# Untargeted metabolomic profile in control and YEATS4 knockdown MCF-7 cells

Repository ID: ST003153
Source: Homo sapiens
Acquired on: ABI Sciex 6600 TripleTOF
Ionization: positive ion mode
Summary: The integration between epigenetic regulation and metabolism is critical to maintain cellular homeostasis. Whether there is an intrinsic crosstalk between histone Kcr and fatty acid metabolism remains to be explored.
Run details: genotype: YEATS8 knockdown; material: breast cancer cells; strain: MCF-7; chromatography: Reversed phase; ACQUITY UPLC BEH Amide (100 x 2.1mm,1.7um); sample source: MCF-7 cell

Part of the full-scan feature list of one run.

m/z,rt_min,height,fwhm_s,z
593.558,4.60,3.5e3,3,-
83.012,4.60,3.2e3,7,-
632.187,4.60,2.7e3,3,-
208.177,4.60,1.9e3,15,-
557.149,4.61,6.7e3,2,-
433.264,4.61,5.6e3,3,-
447.255,4.61,4.6e3,3,-
576.983,4.61,3.6e3,4,-
686.034,4.61,2.0e3,4,-
827.025,4.61,1.9e3,4,-
82.055,4.61,1.7e3,7,-
269.170,4.62,9.1e3,4,-
156.082,4.62,5.4e3,4,-
264.080,4.62,4.5e3,6,-
265.084,4.62,1.6e3,5,-
731.425,4.62,1.6e3,3,-
121.068,4.64,1.3e4,3,-
220.036,4.64,1.1e4,3,-
753.404,4.64,6.1e3,3,1
175.124,4.64,6.1e3,8,-
77.040,4.64,5.7e3,4,-
261.144,4.64,5.0e3,3,-
107.052,4.64,4.3e3,3,-
583.328,4.64,4.0e3,3,-
110.074,4.64,3.8e3,7,-
109.068,4.64,3.6e3,3,-
561.343,4.64,2.8e3,3,-
385.139,4.64,2.3e3,2,-
423.099,4.64,2.0e3,2,-
369.094,4.64,1.9e3,2,-
112.089,4.64,1.9e3,3,-
117.060,4.64,1.8e3,3,-
769.378,4.64,1.5e3,3,-
135.670,4.64,1.5e3,5,-
113.002,4.65,1.5e4,4,-
246.153,4.65,1.3e4,4,1
187.042,4.65,8.4e3,4,-
568.115,4.65,2.4e3,2,-
359.138,4.65,2.2e3,6,-
243.133,4.65,2.1e3,5,-
288.110,4.65,2.1e3,3,-
226.052,4.65,1.8e3,3,-
599.303,4.65,1.8e3,3,-
361.154,4.65,1.7e3,3,-
197.066,4.66,5.7e3,12,-
466.167,4.66,5.0e3,2,1
530.163,4.66,4.9e3,3,-
200.083,4.66,4.8e3,4,-
342.076,4.66,4.6e3,3,-
293.022,4.66,4.2e3,3,-
440.118,4.66,2.6e3,3,-
504.115,4.66,1.9e3,4,-
399.158,4.66,1.6e3,6,-
84.046,4.67,1.4e4,3,-
452.083,4.67,1.1e4,3,-
299.103,4.67,7.1e3,3,-
168.002,4.67,6.0e3,3,-
212.048,4.67,4.3e3,3,-
423.238,4.67,3.9e3,3,1
628.297,4.67,2.9e3,4,-
439.213,4.67,2.3e3,4,-
415.138,4.67,2.3e3,5,-
298.054,4.67,2.2e3,5,-
366.179,4.67,2.2e3,4,-
462.160,4.67,1.8e3,6,-
401.255,4.68,1.5e4,4,1
303.099,4.68,1.4e4,3,1
367.095,4.68,7.9e3,3,-
539.301,4.68,6.3e3,4,1
202.079,4.68,6.1e3,4,-
106.052,4.68,3.5e3,3,-
201.093,4.68,3.4e3,4,-
555.276,4.68,2.9e3,4,-
246.037,4.68,1.9e3,4,-
363.104,4.68,1.9e3,7,-
645.313,4.68,1.8e3,3,1
276.190,4.70,5.9e3,4,-
250.089,4.70,4.5e3,3,-
517.318,4.70,2.9e3,5,-
277.099,4.70,1.8e3,4,-
166.091,4.71,1.5e4,10,1
245.158,4.71,6.1e3,3,-
180.107,4.71,5.1e3,4,-
287.139,4.71,4.6e3,10,-
121.087,4.71,3.3e3,4,-
321.124,4.71,1.5e3,5,-
371.095,4.71,1.5e3,7,-
256.974,4.72,1.3e4,5,-
314.034,4.72,4.0e3,8,-
214.961,4.72,2.5e3,8,-
351.135,4.72,2.2e3,4,-
357.226,4.72,1.8e3,6,-
180.984,4.73,1.9e3,8,-
238.045,4.75,5.0e3,9,-
214.100,4.75,1.9e3,6,-
272.023,4.75,1.7e3,9,-
385.117,4.75,1.6e3,7,-
124.028,4.76,8.3e3,10,-
226.113,4.76,5.1e3,3,-
167.037,4.76,4.8e3,2,-
211.082,4.76,3.5e3,8,-
307.235,4.76,3.2e3,3,-
99.981,4.76,2.8e3,8,-
495.239,4.76,2.5e3,4,-
396.042,4.76,1.7e3,7,-
537.187,4.76,1.5e3,6,-
208.176,4.77,2.7e3,7,-
536.191,4.77,2.5e3,6,-
203.512,4.78,1.1e4,5,-
141.071,4.78,1.1e4,3,-
325.162,4.78,1.5e3,4,-
371.329,4.79,2.8e3,12,-
354.252,4.79,2.2e3,13,-
261.065,4.79,1.7e3,6,-
338.981,4.79,1.7e3,7,-
172.949,4.79,1.5e3,7,-
329.018,4.79,1.5e3,4,-
243.179,4.80,1.3e4,2,-
279.169,4.80,3.5e3,15,-
357.222,4.80,2.2e3,2,-
127.043,4.80,2.1e3,2,-
474.272,4.80,1.9e3,3,-
245.068,4.80,1.5e3,6,-
170.068,4.81,1.1e4,8,1
131.085,4.81,6.8e3,3,-
130.089,4.81,4.9e3,3,-
347.205,4.81,3.9e3,5,-
152.074,4.81,3.8e3,2,-
122.075,4.81,3.6e3,6,-
83.012,4.81,3.0e3,17,-
102.935,4.81,2.1e3,13,-
343.210,4.81,1.8e3,6,-
373.222,4.82,1.2e4,4,1
254.170,4.82,2.0e3,5,-
368.181,4.84,1.6e4,3,1
326.624,4.84,5.6e3,3,-
335.105,4.84,5.6e3,5,-
450.172,4.84,5.0e3,4,1
198.067,4.84,4.9e3,5,-
261.103,4.84,3.5e3,3,-
253.113,4.84,3.3e3,3,-
386.175,4.84,2.8e3,5,-
521.197,4.84,2.6e3,3,-
634.393,4.84,2.5e3,4,1
285.124,4.84,2.5e3,4,-
636.264,4.84,1.7e3,3,-
652.240,4.84,1.6e3,3,-
418.148,4.84,1.6e3,5,-
68.051,4.85,1.2e4,7,1
406.141,4.85,9.8e3,3,1
499.228,4.85,5.4e3,3,1
291.075,4.85,5.3e3,3,1
329.115,4.85,5.1e3,3,1
192.581,4.85,4.8e3,3,-
422.107,4.85,4.2e3,3,1
287.102,4.85,3.8e3,3,-
559.160,4.85,3.4e3,3,1
269.594,4.85,3.2e3,3,-
154.022,4.85,2.9e3,3,-
390.163,4.85,2.9e3,3,-
138.056,4.85,2.5e3,4,-
69.858,4.85,2.2e3,6,-
195.050,4.85,2.2e3,6,-
428.123,4.85,2.2e3,3,1
472.154,4.85,1.8e3,4,1
98.062,4.85,1.7e3,7,-
351.096,4.85,1.6e3,3,-
367.065,4.85,1.6e3,5,-
538.179,4.85,1.5e3,6,-
271.106,4.86,7.5e3,7,-
236.029,4.86,3.0e3,6,-
115.724,4.86,2.6e3,7,-
81.046,4.86,1.9e3,4,-
217.115,4.86,1.8e3,15,-
313.136,4.86,1.5e3,5,-
263.082,4.87,2.2e3,5,-
316.164,4.87,1.9e3,3,-
130.053,4.88,1.5e4,3,-
174.129,4.88,1.0e4,3,-
211.076,4.88,1.0e4,3,1
304.161,4.88,6.2e3,3,-
342.112,4.88,2.8e3,4,-
106.089,4.88,1.5e3,5,-
172.066,4.90,8.0e3,3,-
84.046,4.90,4.1e3,3,-
347.206,4.90,3.0e3,4,-
171.082,4.90,1.7e3,2,-
157.102,4.91,8.5e3,3,-
102.094,4.91,6.8e3,13,-
366.064,4.91,3.5e3,6,-
215.146,4.91,3.5e3,4,-
302.183,4.91,3.0e3,4,-
279.104,4.91,3.0e3,7,-
343.210,4.91,2.0e3,5,-
300.133,4.92,1.4e4,3,-
175.124,4.92,3.6e3,8,-
499.223,4.92,3.2e3,3,-
156.081,4.92,2.3e3,7,-
198.094,4.93,1.4e4,3,-
338.089,4.93,5.2e3,3,1
